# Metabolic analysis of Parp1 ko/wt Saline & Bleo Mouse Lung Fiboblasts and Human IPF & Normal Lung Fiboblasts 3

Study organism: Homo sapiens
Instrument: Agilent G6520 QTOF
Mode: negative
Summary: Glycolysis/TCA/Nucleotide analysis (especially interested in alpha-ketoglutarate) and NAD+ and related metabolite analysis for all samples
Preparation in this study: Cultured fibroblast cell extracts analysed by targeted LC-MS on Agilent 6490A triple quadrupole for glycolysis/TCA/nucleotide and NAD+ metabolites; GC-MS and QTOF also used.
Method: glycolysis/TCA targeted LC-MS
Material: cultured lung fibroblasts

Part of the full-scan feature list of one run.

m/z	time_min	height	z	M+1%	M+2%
269.245	3.05	8.0e2	-	-	-
371.103	3.05	7.0e2	-	-	-
131.031	3.05	6.7e2	-	-	-
116.072	3.05	6.2e2	-	-	-
154.061	3.05	5.9e2	-	-	-
263.094	3.07	1.5e3	-	-	-
401.115	3.07	1.0e3	-	-	-
130.084	3.07	9.1e2	-	-	-
187.096	3.07	6.1e2	-	-	-
241.216	3.08	1.6e3	-	-	-
208.071	3.08	1.2e3	-	-	-
388.819	3.08	7.2e2	-	-	-
293.178	3.08	6.7e2	-	-	-
388.154	3.10	1.7e3	-	-	-
302.067	3.10	1.6e3	-	-	-
199.078	3.10	1.4e3	-	-	-
242.080	3.10	1.0e3	-	-	-
211.072	3.10	8.0e2	-	-	-
215.163	3.12	8.3e2	-	-	-
982.295	3.12	7.1e2	-	-	-
154.945	3.13	9.4e2	-	-	-
129.092	3.13	8.4e2	-	-	-
219.043	3.13	6.2e2	-	-	-
421.129	3.15	6.4e2	-	-	-
209.069	3.18	6.5e2	-	-	-
857.533	3.20	1.0e3	-	-	-
266.089	3.20	6.9e2	-	-	-
269.248	3.20	5.9e2	-	-	-
311.164	3.22	7.1e2	-	-	-
531.207	3.22	6.0e2	-	-	-
171.099	3.23	7.6e2	-	-	-
761.568	3.23	6.4e2	-	-	-
187.096	3.23	6.0e2	-	-	-
858.537	3.25	6.8e2	-	-	-
295.075	3.27	9.5e2	-	-	-
866.996	3.27	5.9e2	-	-	-
807.516	3.30	1.6e3	1	55	-
755.987	3.30	1.4e3	-	-	-
464.313	3.30	1.4e3	-	-	-
833.528	3.30	1.1e3	-	-	-
230.092	3.30	9.9e2	-	-	-
790.520	3.30	9.6e2	-	-	-
811.540	3.30	7.2e2	-	-	-
831.517	3.30	7.2e2	1	59	-
241.082	3.30	6.6e2	-	-	-
596.329	3.30	6.0e2	-	-	-
455.170	3.32	1.8e3	-	-	-
796.020	3.32	1.0e3	-	-	-
299.002	3.32	9.5e2	-	-	-
269.244	3.32	6.8e2	-	-	-
785.530	3.32	6.8e2	-	-	-
1010.021	3.32	5.9e2	-	-	-
781.503	3.33	1.3e3	-	-	-
783.515	3.33	9.6e2	1	62	-
135.047	3.33	8.0e2	-	-	-
257.075	3.33	7.9e2	-	-	-
811.553	3.33	7.9e2	-	-	-
593.974	3.33	6.4e2	-	-	-
247.040	3.35	1.5e3	-	-	-
787.453	3.35	1.0e3	-	-	-
736.520	3.35	6.1e2	-	-	-
261.061	3.37	1.6e3	-	-	-
809.529	3.37	1.3e3	-	-	-
789.476	3.37	1.3e3	-	-	-
271.090	3.37	9.0e2	-	-	-
603.958	3.37	8.7e2	-	-	-
456.175	3.37	7.5e2	-	-	-
757.507	3.38	7.3e2	-	-	-
279.235	3.38	6.1e2	-	-	-
994.021	3.38	6.0e2	-	-	-
526.295	3.38	6.0e2	-	-	-
741.469	3.40	1.5e3	-	-	-
765.495	3.40	1.4e3	-	-	-
303.231	3.40	8.4e2	-	-	-
782.507	3.40	6.7e2	-	-	-
326.109	3.42	1.1e3	-	-	-
263.089	3.42	6.5e2	-	-	-
401.113	3.42	6.2e2	-	-	-
800.548	3.43	9.3e2	-	-	-
463.299	3.43	9.2e2	-	-	-
280.039	3.43	5.8e2	-	-	-
524.275	3.45	1.1e3	1	35	-
357.929	3.45	9.3e2	-	-	-
174.991	3.45	8.9e2	-	-	-
757.498	3.45	7.3e2	-	-	-
305.247	3.45	7.0e2	-	-	-
469.281	3.45	6.2e2	-	-	-
395.245	3.47	1.4e3	-	-	-
322.213	3.48	1.0e3	-	-	-
425.250	3.48	9.7e2	-	-	-
381.231	3.50	1.6e3	1	28	-
235.180	3.50	1.1e3	-	-	-
476.281	3.50	6.2e2	-	-	-
299.002	3.52	8.0e2	-	-	-
142.021	3.52	7.3e2	-	-	-
438.294	3.53	8.0e2	-	-	-
498.258	3.53	6.4e2	-	-	-
225.081	3.53	6.2e2	-	-	-
295.073	3.53	5.8e2	-	-	-
760.521	3.55	1.1e3	-	-	-
801.561	3.55	7.4e2	-	-	-
450.261	3.57	1.5e3	-	-	-
807.497	3.57	6.7e2	-	-	-
181.004	3.57	6.6e2	-	-	-
154.943	3.57	6.2e2	-	-	-
305.026	3.58	1.0e3	-	-	-
455.274	3.58	9.2e2	-	-	-
298.996	3.58	8.5e2	-	-	-
377.239	3.58	8.4e2	-	-	-
365.141	3.58	5.9e2	-	-	-
367.217	3.62	1.7e3	1	29	-
281.038	3.62	8.3e2	-	-	-
269.248	3.62	7.4e2	-	-	-
451.268	3.62	6.0e2	-	-	-
717.473	3.63	1.1e3	1	48	-
411.240	3.63	9.6e2	-	-	-
308.195	3.63	8.4e2	-	-	-
744.501	3.63	7.8e2	-	-	-
152.931	3.65	6.7e2	-	-	-
149.045	3.65	6.6e2	-	-	-
131.034	3.67	1.2e3	-	-	-
325.087	3.67	6.0e2	-	-	-
85.029	3.68	1.5e3	-	-	-
807.995	3.68	1.3e3	-	-	-
441.248	3.68	9.0e2	-	-	-
340.987	3.68	7.6e2	-	-	-
787.546	3.68	6.0e2	-	-	-
397.226	3.70	1.6e3	-	-	-
241.216	3.70	1.5e3	-	-	-
805.484	3.70	8.7e2	-	-	-
225.080	3.70	8.0e2	-	-	-
425.357	3.70	6.7e2	-	-	-
340.992	3.70	6.3e2	-	-	-
1007.999	3.72	1.1e3	-	-	-
303.224	3.72	7.1e2	-	-	-
209.068	3.72	6.9e2	-	-	-
249.971	3.72	6.3e2	-	-	-
177.039	3.72	5.9e2	-	-	-
230.087	3.72	5.8e2	-	-	-
345.009	3.72	5.8e2	-	-	-
762.537	3.73	1.4e3	1	48	-
305.017	3.73	8.2e2	-	-	-
723.506	3.73	6.1e2	-	-	-
734.510	3.75	1.1e3	1	58	-
171.101	3.75	9.7e2	-	-	-
142.019	3.75	6.1e2	-	-	-
158.083	3.75	5.9e2	-	-	-
382.375	3.77	8.1e2	-	-	-
281.034	3.77	6.7e2	-	-	-
125.024	3.77	5.9e2	-	-	-
764.525	3.78	1.1e3	-	-	-
708.325	3.78	5.8e2	-	-	-
693.467	3.80	5.9e2	-	-	-
341.198	3.82	1.2e3	-	-	-
778.564	3.82	9.1e2	-	-	-
129.091	3.82	8.4e2	-	-	-
225.077	3.83	6.0e2	-	-	-
723.513	3.83	5.8e2	-	-	-
268.149	3.85	8.4e2	-	-	-
269.249	3.85	7.8e2	-	-	-
353.339	3.85	7.7e2	-	-	-
395.391	3.85	6.3e2	-	-	-
150.931	3.87	8.0e2	-	-	-
969.001	3.87	6.2e2	-	-	-
368.359	3.87	5.9e2	-	-	-
183.008	3.88	1.6e3	-	-	-
365.340	3.88	1.2e3	-	-	-
941.009	3.88	1.0e3	-	-	-
277.146	3.88	8.4e2	-	-	-
467.304	3.90	9.8e2	-	-	-
796.021	3.90	9.0e2	-	-	-
199.167	3.90	6.7e2	-	-	-
357.930	3.92	9.2e2	-	-	-
219.039	3.92	6.7e2	-	-	-
340.327	3.93	6.4e2	-	-	-
757.973	3.93	5.8e2	-	-	-
421.115	3.93	5.8e2	-	-	-
251.135	3.95	1.1e3	-	-	-
305.018	3.95	9.3e2	-	-	-
709.937	3.95	6.3e2	-	-	-
423.223	3.95	6.2e2	-	-	-
337.202	3.95	6.2e2	-	-	-
353.343	3.97	9.0e2	-	-	-
397.330	3.97	7.9e2	-	-	-
388.818	3.97	6.5e2	-	-	-
271.087	3.98	7.2e2	-	-	-
171.134	4.00	1.9e3	-	-	-
339.324	4.00	1.6e3	-	-	-
151.056	4.00	1.3e3	-	-	-
212.089	4.00	9.2e2	-	-	-
369.123	4.00	9.1e2	-	-	-
131.031	4.00	7.9e2	-	-	-
251.131	4.02	1.0e3	-	-	-
361.306	4.02	8.1e2	-	-	-
390.264	4.02	7.1e2	-	-	-
805.486	4.02	6.7e2	-	-	-
177.036	4.02	6.5e2	-	-	-
154.945	4.02	6.5e2	-	-	-
241.082	4.02	6.0e2	-	-	-
121.031	4.03	1.4e3	-	-	-
337.308	4.03	1.2e3	-	-	-
142.020	4.03	8.3e2	-	-	-
136.891	4.03	7.2e2	-	-	-
369.299	4.03	7.0e2	-	-	-
1031.004	4.05	8.4e2	-	-	-
312.297	4.07	1.1e3	-	-	-
360.297	4.07	6.8e2	-	-	-
116.071	4.07	6.5e2	-	-	-
377.083	4.07	6.2e2	-	-	-
467.300	4.08	1.1e3	-	-	-
177.041	4.08	9.3e2	-	-	-
421.113	4.08	6.2e2	-	-	-
71.013	4.10	1.8e3	-	-	-
355.270	4.10	1.6e3	-	-	-
134.894	4.10	1.2e3	-	-	-
335.290	4.10	8.1e2	-	-	-
92.927	4.10	6.7e2	-	-	-
356.271	4.10	6.2e2	-	-	-
478.296	4.10	5.9e2	-	-	-
174.991	4.12	8.3e2	-	-	-
219.041	4.13	9.9e2	-	-	-
131.034	4.15	7.7e2	-	-	-
95.012	4.15	6.9e2	-	-	-
298.155	4.17	1.7e3	-	-	-
242.173	4.17	6.9e2	-	-	-
511.330	4.17	6.5e2	-	-	-
361.131	4.18	1.3e3	-	-	-
310.280	4.18	1.3e3	-	-	-
325.303	4.18	1.2e3	-	-	-
347.009	4.18	8.0e2	-	-	-
323.178	4.18	7.3e2	-	-	-
286.105	4.18	6.8e2	-	-	-
286.270	4.18	5.8e2	-	-	-
176.987	4.20	1.1e3	-	-	-
796.019	4.20	9.1e2	-	-	-
132.089	4.20	7.8e2	-	-	-
172.959	4.20	7.3e2	-	-	-
794.522	4.20	6.3e2	-	-	-
218.033	4.22	1.7e3	-	-	-
299.255	4.22	8.8e2	-	-	-
92.928	4.22	6.8e2	-	-	-
335.124	4.22	6.0e2	-	-	-
143.034	4.23	1.4e3	-	-	-
275.166	4.23	1.1e3	-	-	-
364.211	4.23	9.1e2	-	-	-
884.005	4.23	7.7e2	-	-	-
513.225	4.23	7.4e2	-	-	-
720.494	4.23	7.4e2	-	-	-
117.018	4.23	5.8e2	-	-	-
356.270	4.25	6.2e2	-	-	-
212.089	4.27	1.2e3	-	-	-
509.317	4.27	1.1e3	-	-	-
381.242	4.27	7.2e2	-	-	-
507.298	4.28	1.8e3	-	-	-
367.230	4.30	1.2e3	-	-	-
884.008	4.30	7.7e2	-	-	-
335.116	4.30	7.2e2	-	-	-
152.929	4.30	7.0e2	-	-	-
143.032	4.32	1.5e3	-	-	-
464.332	4.32	1.2e3	-	-	-
235.179	4.32	1.2e3	-	-	-
321.231	4.32	9.6e2	-	-	-
329.411	4.32	6.1e2	-	-	-
101.023	4.33	1.7e3	-	-	-
295.263	4.33	1.7e3	-	-	-
593.978	4.33	6.9e2	-	-	-
293.245	4.35	7.8e2	-	-	-
188.042	4.35	7.4e2	-	-	-
131.033	4.37	1.0e3	-	-	-
326.192	4.37	8.5e2	-	-	-
277.144	4.37	8.1e2	-	-	-
242.171	4.37	6.6e2	-	-	-
305.018	4.38	1.2e3	-	-	-
171.102	4.38	1.1e3	-	-	-
841.506	4.38	1.0e3	-	-	-
485.316	4.38	7.6e2	-	-	-
820.514	4.38	7.6e2	-	-	-
125.023	4.38	7.0e2	-	-	-
897.575	4.40	8.1e2	1	56	-
296.268	4.40	6.8e2	-	-	-
431.314	4.40	6.4e2	-	-	-
149.047	4.40	5.8e2	-	-	-
298.283	4.40	5.8e2	-	-	-
171.100	4.42	1.4e3	-	-	-
387.185	4.42	7.7e2	-	-	-
380.252	4.42	7.7e2	-	-	-
943.504	4.42	7.6e2	-	-	-
385.234	4.42	5.8e2	-	-	-
176.991	4.43	9.4e2	-	-	-
1062.016	4.43	8.9e2	-	-	-
291.226	4.43	6.4e2	-	-	-
223.021	4.43	6.3e2	-	-	-
308.265	4.45	9.4e2	-	-	-
884.006	4.45	9.0e2	-	-	-
277.149	4.45	6.5e2	-	-	-
709.936	4.45	5.8e2	-	-	-
377.236	4.47	1.0e3	-	-	-
215.164	4.47	9.9e2	-	-	-
481.293	4.47	9.5e2	-	-	-
340.995	4.47	8.6e2	-	-	-
459.291	4.47	6.0e2	-	-	-
365.220	4.48	1.4e3	-	-	-
873.559	4.48	9.4e2	-	-	-
895.567	4.48	8.7e2	-	-	-
150.056	4.48	7.8e2	-	-	-
882.522	4.48	7.4e2	-	-	-
301.372	4.48	6.5e2	-	-	-
225.074	4.48	5.9e2	-	-	-
321.224	4.50	9.7e2	-	-	-
513.220	4.50	9.4e2	-	-	-
283.106	4.50	7.8e2	-	-	-
365.140	4.50	6.9e2	-	-	-
909.548	4.50	6.0e2	-	-	-
286.269	4.50	5.9e2	-	-	-
271.229	4.52	1.5e3	-	-	-
317.225	4.52	1.3e3	-	-	-
868.539	4.52	1.1e3	-	-	-
889.565	4.52	9.2e2	-	-	-
347.010	4.52	8.3e2	-	-	-
485.308	4.52	6.7e2	-	-	-
242.173	4.52	6.6e2	-	-	-
911.562	4.53	1.1e3	1	61	-
143.034	4.53	1.1e3	-	-	-
844.539	4.53	1.1e3	-	-	-
305.015	4.53	9.0e2	-	-	-
342.159	4.53	7.6e2	-	-	-
199.167	4.53	7.4e2	-	-	-
271.085	4.53	6.3e2	-	-	-
777.548	4.53	6.2e2	-	-	-
795.519	4.53	6.2e2	-	-	-
249.029	4.55	8.9e2	-	-	-
844.547	4.55	8.5e2	-	-	-
856.516	4.55	7.0e2	-	-	-
333.272	4.55	6.4e2	-	-	-
459.295	4.55	6.0e2	-	-	-
340.987	4.55	5.9e2	-	-	-
337.204	4.57	1.2e3	-	-	-
268.235	4.58	1.6e3	-	-	-
212.089	4.58	1.1e3	-	-	-
311.288	4.58	1.0e3	-	-	-
221.009	4.58	6.1e2	-	-	-
843.533	4.60	1.6e3	-	-	-
129.090	4.60	8.9e2	-	-	-
1034.990	4.60	7.1e2	-	-	-
258.239	4.60	5.8e2	-	-	-
881.518	4.62	1.3e3	-	-	-
187.096	4.62	1.0e3	-	-	-
223.018	4.62	8.1e2	-	-	-
278.220	4.62	7.9e2	-	-	-
433.282	4.62	7.5e2	-	-	-
898.571	4.62	6.2e2	-	-	-
240.080	4.63	1.4e3	-	-	-
166.050	4.63	6.3e2	-	-	-
873.566	4.63	6.3e2	-	-	-
125.023	4.63	6.2e2	-	-	-
169.072	4.63	6.0e2	-	-	-
859.527	4.65	1.7e3	-	-	-
230.993	4.65	8.1e2	-	-	-
221.066	4.65	6.0e2	-	-	-
151.053	4.67	1.2e3	-	-	-
150.933	4.67	8.6e2	-	-	-
340.995	4.67	7.3e2	-	-	-
235.176	4.68	1.1e3	-	-	-
279.382	4.68	6.5e2	-	-	-
959.482	4.68	6.4e2	-	-	-
349.207	4.68	6.0e2	-	-	-
271.087	4.68	5.8e2	-	-	-
855.509	4.70	1.2e3	-	-	-
860.532	4.70	7.5e2	-	-	-
122.034	4.70	6.8e2	-	-	-
343.222	4.70	6.5e2	-	-	-
298.248	4.70	6.1e2	-	-	-
353.213	4.70	6.0e2	-	-	-
421.109	4.70	5.9e2	-	-	-
271.230	4.72	1.4e3	-	-	-
293.182	4.72	1.3e3	-	-	-
908.046	4.72	1.2e3	-	-	-
305.020	4.72	1.1e3	-	-	-
469.945	4.72	7.0e2	-	-	-
897.570	4.72	6.4e2	-	-	-
845.545	4.72	6.2e2	-	-	-
433.287	4.73	8.1e2	-	-	-
511.311	4.73	7.8e2	-	-	-
828.987	4.73	6.8e2	-	-	-
188.037	4.73	5.9e2	-	-	-
286.100	4.75	6.5e2	-	-	-
833.518	4.75	6.0e2	-	-	-
481.961	4.75	5.9e2	-	-	-
1176.234	4.77	9.8e2	-	-	-
513.223	4.77	9.1e2	-	-	-
345.238	4.77	8.0e2	-	-	-
151.050	4.77	7.3e2	-	-	-
298.244	4.77	6.4e2	-	-	-
291.209	4.77	6.4e2	-	-	-
219.037	4.77	6.2e2	-	-	-
352.218	4.78	8.9e2	-	-	-
889.553	4.78	6.0e2	-	-	-
337.217	4.80	9.5e2	-	-	-
174.991	4.80	9.5e2	-	-	-
999.014	4.80	7.5e2	-	-	-
